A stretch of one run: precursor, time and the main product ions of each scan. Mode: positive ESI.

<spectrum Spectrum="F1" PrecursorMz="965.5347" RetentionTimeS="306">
<mz>121.0634 123.0409 123.0791 137.0569 320.1608 346.1761 360.1899 431.2355 445.2452 446.2508 502.2725 542.3015 587.3216 624.3818 646.4136 647.4222 648.4216 841.4724</mz>
<intensity>9 11 21 11 40 41 26 10 44 13 10 13 9 20 100 27 19 18</intensity>
</spectrum>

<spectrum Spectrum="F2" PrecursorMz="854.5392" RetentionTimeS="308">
<mz>100.1104 123.0789 128.1056 137.0574 156.1015 227.1744 237.1092 256.1650 257.1681 383.2634 384.2674 472.2794 473.2798 599.3818 600.3788 727.4398 728.4446 854.5395</mz>
<intensity>31 11 12 11 22 21 11 100 14 47 8 14 11 31 31 15 9 56</intensity>
</spectrum>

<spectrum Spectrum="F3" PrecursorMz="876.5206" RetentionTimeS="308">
<mz>97.0616 123.0448 123.0789 137.0576 137.0984 139.0723 164.0809 181.0825 195.0999 197.0746 209.0816 251.1272 269.1347 293.1706 307.1496 311.1447 341.1575 876.5208</mz>
<intensity>5 3 3 5 4 3 4 3 10 6 5 3 5 3 3 3 3 100</intensity>
</spectrum>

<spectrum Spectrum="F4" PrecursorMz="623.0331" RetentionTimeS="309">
<mz>123.0424 289.9454 323.1500 331.9536 351.9572 393.9719 395.9701 413.9769 415.9697 455.9828 475.9920 477.9889 478.9856 488.2412 540.0057 541.0057 558.0145 623.0311</mz>
<intensity>6 7 5 9 9 18 5 11 10 17 21 29 5 9 95 7 26 100</intensity>
</spectrum>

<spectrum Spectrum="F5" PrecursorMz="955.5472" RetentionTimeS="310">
<mz>137.0593 199.1055 277.1521 300.1906 346.1772 347.1786 360.1916 397.2457 445.2423 446.2468 482.2911 542.2955 624.3694 638.3859 756.4412 841.4814 842.4917 912.5148</mz>
<intensity>14 25 17 77 72 14 22 16 100 15 24 26 28 18 18 18 14 27</intensity>
</spectrum>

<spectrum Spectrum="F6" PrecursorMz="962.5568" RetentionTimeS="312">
<mz>197.1647 199.1068 300.1915 334.1760 346.1763 347.1776 360.1909 397.2443 445.2451 446.2487 482.2953 528.2819 542.2977 624.3702 638.3871 756.4263 841.4805 842.4922</mz>
<intensity>13 20 76 26 83 18 34 22 100 27 20 14 38 15 36 16 23 15</intensity>
</spectrum>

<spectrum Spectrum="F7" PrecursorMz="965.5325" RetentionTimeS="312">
<mz>199.1082 300.1919 318.1819 334.1754 346.1754 347.1795 360.1936 361.1943 397.2497 445.2443 446.2477 516.2816 528.2827 529.2891 542.2977 624.3768 638.3876 841.4871</mz>
<intensity>19 45 23 45 83 18 43 20 29 100 28 13 23 13 28 14 20 23</intensity>
</spectrum>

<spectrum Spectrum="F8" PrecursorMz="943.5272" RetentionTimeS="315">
<mz>199.1081 263.1386 264.1400 318.1824 346.1772 347.1764 360.1925 397.2460 445.2453 446.2481 539.3199 542.2982 543.3023 601.3346 638.3890 639.3900 756.4219 842.4849</mz>
<intensity>12 100 15 11 53 10 23 14 78 14 10 10 6 7 36 17 8 7</intensity>
</spectrum>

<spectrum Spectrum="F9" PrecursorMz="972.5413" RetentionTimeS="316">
<mz>199.1063 334.1761 335.1801 346.1760 360.1920 397.2453 445.2445 446.2474 457.2460 516.2820 539.3196 542.2971 543.3024 624.3728 625.3751 756.4302 841.4836 912.5202</mz>
<intensity>12 100 19 45 51 17 86 23 12 29 11 46 18 36 12 14 25 11</intensity>
</spectrum>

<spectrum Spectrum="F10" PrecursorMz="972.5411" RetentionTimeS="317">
<mz>199.1072 334.1761 335.1800 346.1753 347.1788 360.1921 361.1957 397.2451 445.2450 446.2487 457.2440 516.2826 539.3168 542.2977 543.3020 624.3723 756.4294 841.4805</mz>
<intensity>15 100 22 54 12 53 12 16 86 23 12 27 12 37 13 35 13 20</intensity>
</spectrum>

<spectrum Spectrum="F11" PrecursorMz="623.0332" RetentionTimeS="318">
<mz>137.0581 209.0766 289.9412 292.9202 331.9511 351.9607 393.9716 413.9769 415.9719 455.9871 457.9854 475.9942 477.9906 540.0058 541.0102 558.0192 559.0153 623.0352</mz>
<intensity>7 6 5 5 11 8 13 15 10 12 6 17 31 81 7 21 5 100</intensity>
</spectrum>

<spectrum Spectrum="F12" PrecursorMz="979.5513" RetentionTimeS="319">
<mz>199.1076 231.1492 334.1764 335.1791 346.1767 360.1923 397.2455 445.2444 446.2482 457.2464 516.2830 539.3196 542.2974 543.3011 638.3884 639.3917 756.4304 841.4839</mz>
<intensity>13 11 100 18 50 42 15 80 24 9 25 12 35 12 34 13 12 19</intensity>
</spectrum>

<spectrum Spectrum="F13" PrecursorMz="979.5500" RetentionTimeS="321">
<mz>199.1073 261.1224 334.1755 335.1797 346.1763 347.1760 360.1913 397.2454 445.2457 446.2472 457.2459 516.2823 539.3214 542.2985 638.3875 639.3889 756.4360 841.4878</mz>
<intensity>23 11 100 25 65 12 54 24 94 31 13 20 19 36 40 17 12 12</intensity>
</spectrum>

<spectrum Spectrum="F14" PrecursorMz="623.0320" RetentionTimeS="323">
<mz>123.0416 209.0757 331.9525 351.9572 373.9619 393.9697 395.9655 413.9755 415.9710 455.9850 457.9817 475.9931 477.9915 540.0060 541.0135 558.0152 623.0311</mz>
<intensity>7 5 6 8 5 17 4 6 11 12 4 13 30 85 10 22 100</intensity>
</spectrum>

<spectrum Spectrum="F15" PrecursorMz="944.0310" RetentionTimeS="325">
<mz>199.1078 261.1239 277.1542 278.1564 318.1800 346.1770 347.1793 360.1927 397.2489 445.2441 446.2448 459.2599 539.3143 542.2984 624.3719 625.3732 841.4840 912.5161</mz>
<intensity>11 6 100 16 9 34 12 18 11 49 11 9 8 12 33 14 12 7</intensity>
</spectrum>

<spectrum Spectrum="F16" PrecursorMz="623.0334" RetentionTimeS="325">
<mz>123.0794 289.9417 293.1329 329.9548 331.9521 351.9552 393.9717 395.9692 413.9751 415.9711 455.9886 475.9931 477.9902 478.9882 540.0058 541.0071 558.0142 623.0327</mz>
<intensity>6 7 5 7 7 5 20 7 11 9 14 20 27 6 70 9 29 100</intensity>
</spectrum>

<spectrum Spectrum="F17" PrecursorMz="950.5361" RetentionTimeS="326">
<mz>199.1077 277.1544 278.1581 318.1799 346.1771 347.1822 360.1921 397.2456 445.2445 446.2484 459.2601 539.3199 542.2984 601.3367 638.3873 639.3928 756.4312 841.4783</mz>
<intensity>10 100 15 8 34 8 18 9 51 11 10 10 15 7 25 9 7 9</intensity>
</spectrum>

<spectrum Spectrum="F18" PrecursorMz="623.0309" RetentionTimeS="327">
<mz>123.0402 195.0986 287.9460 289.9440 329.9590 331.9558 393.9698 395.9650 413.9783 415.9695 455.9871 457.9815 475.9952 477.9904 540.0057 541.0076 558.0148 623.0319</mz>
<intensity>5 5 5 6 5 7 14 5 10 14 14 5 18 38 77 10 29 100</intensity>
</spectrum>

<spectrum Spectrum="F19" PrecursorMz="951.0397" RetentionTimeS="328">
<mz>123.0799 199.1072 277.1541 278.1567 318.1823 346.1746 347.1794 360.1909 397.2459 445.2436 446.2483 539.3165 542.2944 601.3359 638.3837 639.3912 756.4323 841.4943</mz>
<intensity>10 22 90 18 11 60 19 29 13 100 28 17 14 14 38 21 13 9</intensity>
</spectrum>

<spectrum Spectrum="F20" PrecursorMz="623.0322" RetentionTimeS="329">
<mz>123.0400 181.0833 329.9545 331.9536 333.9449 351.9571 393.9714 413.9776 415.9722 455.9870 475.9955 477.9856 540.0053 541.0054 558.0154 620.4449 621.4014 623.0314</mz>
<intensity>7 6 5 7 6 8 19 12 10 17 21 27 83 8 26 7 6 100</intensity>
</spectrum>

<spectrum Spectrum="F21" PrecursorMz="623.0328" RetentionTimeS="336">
<mz>123.0406 181.0840 287.9464 329.9605 331.9548 351.9604 393.9687 413.9785 415.9713 455.9852 475.9900 477.9904 540.0051 541.0074 558.0176 619.4398 620.4428 623.0339</mz>
<intensity>7 6 6 8 9 10 12 13 10 18 18 28 85 8 31 8 18 100</intensity>
</spectrum>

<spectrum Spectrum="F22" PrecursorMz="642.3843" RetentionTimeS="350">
<mz>123.0410 123.0779 137.0556 181.0843 209.0780 223.0932 231.0993 234.1152 274.1075 275.0928 292.1201 318.0958 320.1120 336.1070 364.1017 374.1597 376.1765 382.1171</mz>
<intensity>28 21 31 24 24 25 28 28 56 24 33 30 61 32 81 52 21 100</intensity>
</spectrum>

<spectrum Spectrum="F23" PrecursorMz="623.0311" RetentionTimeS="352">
<mz>123.0409 123.0790 137.0574 181.0822 289.9397 319.1427 331.9537 351.9576 393.9688 413.9724 415.9714 455.9875 475.9905 477.9869 540.0051 541.0056 558.0120 623.0314</mz>
<intensity>5 5 6 5 5 8 5 6 16 11 8 9 13 25 80 6 22 100</intensity>
</spectrum>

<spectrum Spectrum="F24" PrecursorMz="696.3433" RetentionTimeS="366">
<mz>123.0412 123.0785 137.0576 193.0825 209.0769 237.1092 337.0230 393.0884 407.2431 421.2632 525.1805 581.2423 582.2462 583.2505 637.3059 638.3086 659.2859 660.2888</mz>
<intensity>8 6 11 6 6 7 9 24 7 8 24 100 30 8 74 24 73 6</intensity>
</spectrum>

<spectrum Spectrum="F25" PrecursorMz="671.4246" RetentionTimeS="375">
<mz>123.0406 137.0568 181.0813 209.0767 237.1064 255.1194 279.1567 295.1524 313.1581 329.1580 343.1991 360.2146 361.2178 407.2404 408.2437 615.3599 669.4103 671.4254</mz>
<intensity>4 3 2 2 2 3 2 2 2 3 2 41 8 39 9 5 2 100</intensity>
</spectrum>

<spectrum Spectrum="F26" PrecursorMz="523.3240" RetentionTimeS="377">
<mz>95.0844 161.0587 179.0687 181.0835 193.0851 197.0803 207.0665 223.0949 225.0770 237.1093 264.1235 267.1247 279.1174 465.2487 467.2592 468.2669 521.3101 523.3245</mz>
<intensity>2 3 3 2 2 2 3 3 5 3 2 2 2 5 5 2 52 100</intensity>
</spectrum>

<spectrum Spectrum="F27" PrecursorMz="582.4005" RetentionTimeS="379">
<mz>123.0805 179.0337 206.0839 223.1423 230.1172 231.1202 232.1337 260.0918 274.1077 276.1228 277.1288 302.1020 303.1052 320.1125 322.1308 332.1852 376.1777 521.3991</mz>
<intensity>7 14 7 7 100 17 13 6 17 46 10 28 7 10 9 14 8 9</intensity>
</spectrum>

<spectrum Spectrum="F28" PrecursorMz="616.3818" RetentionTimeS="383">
<mz>123.0411 137.0581 181.0838 244.1348 246.1496 255.1170 290.1385 291.1470 313.1604 329.1575 336.1428 345.1697 488.2590 560.3181 561.3244 562.3345 563.3405 616.3821</mz>
<intensity>2 2 2 1 2 2 3 1 2 2 2 1 1 8 2 7 2 100</intensity>
</spectrum>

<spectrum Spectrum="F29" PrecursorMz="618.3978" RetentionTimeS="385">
<mz>123.0417 137.0562 181.0829 197.0778 295.0962 313.1617 329.1571 369.1717 455.9894 475.9889 477.9930 540.0067 558.0165 560.3200 562.3332 615.4597 616.3819 618.3971</mz>
<intensity>6 4 6 4 4 5 5 5 5 5 6 23 4 5 10 5 52 100</intensity>
</spectrum>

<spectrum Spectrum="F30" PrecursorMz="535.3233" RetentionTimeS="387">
<mz>121.0992 122.0956 123.0410 123.0797 137.0570 180.0670 181.0504 181.0829 193.0836 197.0771 209.1170 235.1357 255.1207 293.1360 295.1519 532.3890 533.3845 535.3234</mz>
<intensity>8 7 12 9 9 11 7 7 11 9 6 7 7 6 7 11 12 100</intensity>
</spectrum>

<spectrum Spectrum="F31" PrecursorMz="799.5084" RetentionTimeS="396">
<mz>123.0406 151.0724 181.0821 184.0728 195.0992 197.0770 209.0776 219.1218 267.1217 279.1552 407.2407 408.2455 409.2476 488.2987 489.3027 663.4086 664.4126 799.5091</mz>
<intensity>4 3 2 2 3 3 2 3 2 4 43 9 3 34 10 13 5 100</intensity>
</spectrum>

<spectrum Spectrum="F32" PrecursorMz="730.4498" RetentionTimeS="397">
<mz>284.1284 302.1383 330.1335 348.1448 358.1276 376.1389 386.1968 394.1490 404.2061 450.2119 506.2730 602.3278 620.3419 670.4310 674.3885 676.4031 677.4062 730.4500</mz>
<intensity>5 5 8 7 4 14 4 4 4 5 4 6 4 4 4 41 15 100</intensity>
</spectrum>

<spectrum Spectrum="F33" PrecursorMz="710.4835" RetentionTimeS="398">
<mz>284.1274 286.1436 302.1388 304.1531 312.1231 314.1378 330.1328 331.1355 332.1478 348.1440 358.1279 358.2004 376.1394 377.1412 386.1962 394.1502 404.2065 450.2113</mz>
<intensity>74 43 72 18 30 22 100 20 20 68 26 21 93 21 45 30 28 20</intensity>
</spectrum>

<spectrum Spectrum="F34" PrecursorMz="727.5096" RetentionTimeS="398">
<mz>284.1269 286.1423 302.1384 330.1336 332.1481 348.1423 358.1269 358.2022 374.1229 376.1402 377.1422 386.1961 394.1498 404.2051 450.2127 506.2744 674.3858 676.4027</mz>
<intensity>44 23 41 72 19 47 22 18 21 100 24 40 40 27 23 35 68 95</intensity>
</spectrum>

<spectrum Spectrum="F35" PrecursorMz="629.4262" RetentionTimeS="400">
<mz>123.0408 161.0595 175.0737 203.0697 204.0735 221.0800 223.0928 249.0750 249.1495 263.1284 277.1434 278.1453 295.1534 305.1387 323.1496 329.1567 351.2162 379.2116</mz>
<intensity>9 19 22 63 10 30 9 16 20 13 100 17 10 27 11 11 16 29</intensity>
</spectrum>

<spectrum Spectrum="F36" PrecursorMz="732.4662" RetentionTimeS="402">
<mz>123.0401 123.0789 171.0640 179.1056 181.0834 197.0771 209.0782 237.1088 255.1220 277.1102 279.1214 295.1507 329.1581 477.3214 478.3221 676.3974 730.4503 732.4669</mz>
<intensity>11 5 4 5 7 5 8 5 8 5 11 6 5 40 12 5 29 100</intensity>
</spectrum>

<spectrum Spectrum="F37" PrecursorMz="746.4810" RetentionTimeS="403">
<mz>477.3188 688.4036 689.4045 690.4200 691.4192 744.4656 746.4811</mz>
<intensity>2 4 2 5 2 77 100</intensity>
</spectrum>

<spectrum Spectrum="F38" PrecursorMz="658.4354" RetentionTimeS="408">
<mz>123.0402 181.0838 209.0779 215.0704 228.1381 246.1479 255.1196 274.1416 289.1438 292.1553 317.1429 329.1580 391.2082 486.2859 546.3044 598.4078 599.4106 658.4284</mz>
<intensity>12 6 7 6 6 11 6 10 8 13 6 6 6 8 8 18 7 100</intensity>
</spectrum>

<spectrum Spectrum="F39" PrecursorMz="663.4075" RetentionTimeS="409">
<mz>115.0865 123.0410 123.0778 179.1028 181.0821 197.0777 209.0778 235.1305 251.1246 269.1367 307.1521 319.2214 329.1560 607.3417 661.3387 661.4099 661.4553 663.4100</mz>
<intensity>4 9 4 5 6 6 5 4 4 5 6 4 7 10 4 4 7 100</intensity>
</spectrum>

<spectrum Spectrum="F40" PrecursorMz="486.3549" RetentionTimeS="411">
<mz>97.0648 122.0949 123.0420 123.0790 179.1038 181.0838 183.0631 195.0967 197.0784 209.0775 221.1124 223.0935 237.1138 283.1151 297.1284 374.2303 375.2340 486.3563</mz>
<intensity>8 7 17 7 10 8 7 8 12 18 7 10 10 7 7 36 9 100</intensity>
</spectrum>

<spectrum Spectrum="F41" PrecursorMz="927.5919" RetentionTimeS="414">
<mz>123.0796 137.0559 151.0710 193.0839 197.0766 209.0800 219.1234 266.1450 279.1575 347.2046 407.2411 408.2470 616.3796 617.3870 663.4065 706.4348 925.6217 927.5916</mz>
<intensity>2 2 2 3 2 2 7 2 5 2 23 6 16 6 3 2 3 100</intensity>
</spectrum>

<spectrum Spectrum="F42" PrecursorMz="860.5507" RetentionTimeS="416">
<mz>804.4878 805.4926 858.5342 860.5506</mz>
<intensity>3 1 9 100</intensity>
</spectrum>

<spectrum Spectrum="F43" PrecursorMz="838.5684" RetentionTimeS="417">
<mz>338.1383 356.1492 374.1598 384.1437 385.1459 402.1548 403.1575 412.2144 420.1651 430.1497 440.2057 448.1607 449.1620 458.2183 459.2192 504.2242 514.2784 532.2930</mz>
<intensity>21 38 25 52 12 100 28 10 35 17 17 46 12 47 13 19 33 12</intensity>
</spectrum>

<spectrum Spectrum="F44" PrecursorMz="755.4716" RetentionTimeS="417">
<mz>123.0407 137.0561 181.0817 184.0737 197.0760 209.0791 255.1178 257.0806 301.0728 319.0776 329.1410 334.1617 403.2099 431.2054 699.3950 700.4125 753.4526 755.4702</mz>
<intensity>5 4 3 5 2 3 3 2 4 4 3 3 3 2 4 2 3 100</intensity>
</spectrum>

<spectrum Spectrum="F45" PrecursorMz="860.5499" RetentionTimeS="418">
<mz>802.4670 804.4882 805.4919 858.5344 860.5497</mz>
<intensity>2 3 1 43 100</intensity>
</spectrum>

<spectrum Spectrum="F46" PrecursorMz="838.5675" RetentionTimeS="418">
<mz>310.1446 338.1374 356.1495 374.1596 384.1432 400.1384 402.1552 403.1601 412.2132 420.1664 440.2075 448.1589 458.2149 459.2218 486.2852 514.2806 515.2837 588.3567</mz>
<intensity>23 59 49 23 65 19 100 24 27 39 27 41 54 20 32 63 21 32</intensity>
</spectrum>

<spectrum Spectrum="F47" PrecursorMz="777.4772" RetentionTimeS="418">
<mz>123.0396 137.0580 197.0782 255.1193 277.1066 295.1183 334.1664 351.1796 602.3693 714.4899 715.4965 717.4453 721.4162 723.4263 724.4337 774.5133 775.5169 777.4768</mz>
<intensity>2 2 2 3 4 4 5 3 2 5 2 2 4 7 3 26 21 100</intensity>
</spectrum>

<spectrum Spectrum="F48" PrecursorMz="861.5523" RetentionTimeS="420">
<mz>163.1100 415.1750 416.1770 471.2368 472.2411 527.2994 528.3036 563.2251 564.2340 581.2399 619.2894 637.3015 675.3533 731.4099 804.4896 858.5304 859.5322 861.5536</mz>
<intensity>5 40 15 38 12 43 13 12 5 7 8 5 8 7 6 17 12 100</intensity>
</spectrum>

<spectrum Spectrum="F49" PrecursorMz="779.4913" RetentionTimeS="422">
<mz>255.1203 277.1063 721.4131 722.4185 723.4280 724.4325 776.5120 777.4768 779.4916</mz>
<intensity>1 1 3 1 4 2 1 45 100</intensity>
</spectrum>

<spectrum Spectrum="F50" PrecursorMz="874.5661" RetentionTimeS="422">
<mz>123.0410 197.0782 255.1189 816.4858 818.5055 872.5506 874.5650</mz>
<intensity>3 1 1 2 4 67 100</intensity>
</spectrum>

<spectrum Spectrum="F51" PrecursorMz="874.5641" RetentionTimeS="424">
<mz>813.5560 816.4888 818.5005 872.5498 874.5646</mz>
<intensity>2 3 2 92 100</intensity>
</spectrum>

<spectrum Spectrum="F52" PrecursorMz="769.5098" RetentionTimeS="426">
<mz>269.0810 287.0908 305.1011 315.0861 317.1009 333.0966 334.0997 343.1536 351.1068 361.0914 371.1489 379.1029 389.1591 407.1690 435.1675 445.2216 446.2261 463.2338</mz>
<intensity>22 33 19 61 16 100 19 22 50 21 32 60 60 16 27 53 15 20</intensity>
</spectrum>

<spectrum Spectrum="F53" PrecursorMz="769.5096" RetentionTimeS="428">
<mz>241.0847 269.0810 270.0835 287.0912 315.0871 315.1588 333.0953 343.1543 344.1575 361.1663 371.1501 389.1591 389.2323 417.2273 418.2308 445.2230 491.2988 519.2961</mz>
<intensity>24 100 17 20 22 23 19 54 11 18 32 24 14 68 20 46 25 34</intensity>
</spectrum>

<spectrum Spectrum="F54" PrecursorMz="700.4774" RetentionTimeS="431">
<mz>123.0403 137.0568 181.0818 195.0978 255.1192 256.1297 274.1420 292.1551 302.1382 320.1483 321.1516 397.1869 528.3315 529.3359 588.3508 640.4553 641.4596 700.4772</mz>
<intensity>5 4 4 3 3 4 4 3 3 16 4 3 8 4 8 15 7 100</intensity>
</spectrum>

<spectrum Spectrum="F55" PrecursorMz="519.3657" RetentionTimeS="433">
<mz>122.0960 123.0392 123.0818 181.0849 197.0788 235.1326 237.1078 237.1457 251.1303 255.1193 291.1169 295.1241 407.2420 408.2437 516.4417 517.3771 517.4583 519.3665</mz>
<intensity>10 6 3 4 3 5 4 4 4 6 3 3 24 8 6 48 10 100</intensity>
</spectrum>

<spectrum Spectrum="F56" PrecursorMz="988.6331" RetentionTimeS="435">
<mz>614.4404 932.5691 933.5657 986.6212 988.6332</mz>
<intensity>1 2 1 10 100</intensity>
</spectrum>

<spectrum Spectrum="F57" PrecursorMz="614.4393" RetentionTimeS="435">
<mz>123.0410 137.0558 181.0828 183.0629 197.0762 237.1110 255.1178 295.1159 295.1497 311.1446 313.1605 325.1613 329.1544 341.1572 390.1886 502.3130 503.3160 614.4384</mz>
<intensity>13 8 14 6 9 10 7 8 7 6 10 6 14 7 7 30 7 100</intensity>
</spectrum>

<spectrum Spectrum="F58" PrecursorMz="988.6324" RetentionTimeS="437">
<mz>123.0393 932.5701 933.5844 986.6194 988.6331</mz>
<intensity>1 1 1 20 100</intensity>
</spectrum>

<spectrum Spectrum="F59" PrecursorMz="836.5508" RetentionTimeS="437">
<mz>123.0410 181.0808 195.0983 197.0762 484.2701 490.3204 512.2633 558.3409 586.3386 632.3457 632.4156 660.4066 688.4062 689.4095 734.4849 735.4875 762.4796 836.5511</mz>
<intensity>5 4 3 4 6 4 6 5 12 5 4 5 28 10 13 6 6 100</intensity>
</spectrum>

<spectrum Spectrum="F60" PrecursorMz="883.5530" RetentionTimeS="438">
<mz>97.0636 123.0386 137.0568 169.0848 181.0821 193.0832 195.0971 197.0766 223.0960 251.1226 267.1219 341.1541 385.1868 423.1972 827.4803 881.5344 881.6343 883.5549</mz>
<intensity>2 3 2 2 2 2 4 2 3 3 3 3 2 2 2 11 6 100</intensity>
</spectrum>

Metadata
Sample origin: Monocillium indicum
Acquired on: impact HD
Preparation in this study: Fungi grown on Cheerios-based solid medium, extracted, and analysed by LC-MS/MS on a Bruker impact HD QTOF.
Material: fungal culture extract
Medium: Cheerios-based medium
Title: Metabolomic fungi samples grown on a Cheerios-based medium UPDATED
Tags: Metabolomic, fungi, Microbes, Cheerios
